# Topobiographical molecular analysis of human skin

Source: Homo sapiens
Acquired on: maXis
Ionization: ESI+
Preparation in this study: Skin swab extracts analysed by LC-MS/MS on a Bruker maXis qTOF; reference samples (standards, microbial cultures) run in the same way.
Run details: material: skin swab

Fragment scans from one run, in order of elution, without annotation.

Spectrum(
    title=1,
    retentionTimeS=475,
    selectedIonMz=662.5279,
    ms2=[(145.1215, 100), (217.1792, 42), (289.2385, 54), (433.3528, 19), (642.5129, 53), (649.5303, 25), (658.5311, 46), (659.5381, 84), (660.9814, 24)]
)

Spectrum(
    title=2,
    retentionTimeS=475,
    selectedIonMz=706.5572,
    ms2=[(186.1277, 25), (193.0460, 24), (267.1086, 22), (365.1340, 100), (366.1321, 22), (369.2862, 21), (485.2526, 35), (685.5413, 35), (687.5449, 30), (702.5602, 87), (703.1240, 22), (703.5580, 40), (704.5129, 28), (704.8964, 27)]
)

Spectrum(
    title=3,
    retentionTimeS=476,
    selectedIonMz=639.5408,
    ms2=[(133.0856, 100), (155.1813, 16), (161.1179, 16), (177.1122, 74), (221.1370, 58), (225.2529, 19), (265.1640, 18), (266.1653, 16), (269.2827, 15), (309.1846, 19), (313.3088, 54), (314.3154, 19), (357.3347, 69), (415.2560, 44)]
)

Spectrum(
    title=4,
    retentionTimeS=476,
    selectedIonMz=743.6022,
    ms2=[(115.1123, 53), (117.0899, 43), (173.1523, 100), (175.1327, 42), (231.1947, 91), (233.1778, 36), (249.2075, 29), (269.7223, 26), (298.7390, 31), (299.2430, 25), (327.7617, 31), (330.2340, 27), (356.7808, 44), (371.2423, 25)]
)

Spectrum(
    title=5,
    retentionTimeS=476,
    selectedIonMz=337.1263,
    ms2=[(134.0842, 88), (213.2285, 96), (236.9484, 76), (335.1881, 100)]
)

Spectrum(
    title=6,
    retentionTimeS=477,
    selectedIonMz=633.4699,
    ms2=[(177.1125, 38), (189.1601, 25), (215.0410, 25), (277.1740, 26), (295.6880, 24), (298.7144, 29), (353.7058, 27), (362.1966, 51), (378.3077, 29), (519.3259, 25), (547.3357, 33), (582.9347, 26), (631.4016, 42), (631.4742, 100)]
)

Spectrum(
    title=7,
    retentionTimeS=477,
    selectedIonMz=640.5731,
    ms2=[(133.0860, 77), (153.1610, 49), (155.0936, 51), (177.1143, 81), (244.1234, 51), (265.1562, 72), (273.1899, 60), (313.3105, 62), (327.2050, 91), (357.3315, 94), (371.2221, 57), (595.4785, 100), (596.4738, 60), (632.4345, 51)]
)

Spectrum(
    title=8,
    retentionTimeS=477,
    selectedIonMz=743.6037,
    ms2=[(115.1118, 24), (117.0902, 44), (173.1527, 100), (174.1581, 26), (231.1953, 52), (233.1768, 17), (269.7182, 28), (272.1968, 16), (289.2366, 26), (298.7402, 30), (301.2182, 18), (330.2405, 18), (385.2313, 16), (452.8548, 15)]
)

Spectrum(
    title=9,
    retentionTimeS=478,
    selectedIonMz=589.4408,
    ms2=[(111.0826, 55), (142.0945, 53), (145.1250, 61), (173.1371, 55), (259.1656, 55), (287.1321, 61), (317.2249, 58), (395.3762, 58), (411.3600, 100), (469.3733, 53), (493.4075, 53), (515.2788, 53), (579.3401, 61), (587.4562, 95)]
)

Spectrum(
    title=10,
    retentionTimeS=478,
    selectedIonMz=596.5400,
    ms2=[(117.0939, 29), (131.0694, 29), (133.0865, 100), (177.1109, 43), (221.1394, 62), (265.1649, 48), (309.1888, 36), (313.3097, 35), (357.3387, 92), (371.2267, 56), (400.2646, 29), (551.4496, 100), (552.4531, 58), (553.4581, 37)]
)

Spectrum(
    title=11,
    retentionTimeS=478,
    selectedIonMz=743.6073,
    ms2=[(115.1119, 100), (117.0909, 25), (173.1537, 92), (175.1316, 29), (231.1970, 63), (233.1740, 26), (269.7195, 57), (272.1996, 27), (289.2410, 42), (298.7416, 63), (327.7648, 78), (356.7810, 31), (429.2766, 34), (734.5399, 28)]
)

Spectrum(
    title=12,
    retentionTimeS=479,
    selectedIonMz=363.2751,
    ms2=[(115.0783, 42), (149.0237, 60), (152.0975, 33), (163.0771, 72), (164.0779, 100), (165.0764, 40), (165.1607, 42), (201.0234, 39), (221.1183, 40), (243.0957, 40), (307.1610, 33), (353.1750, 40), (363.2783, 35)]
)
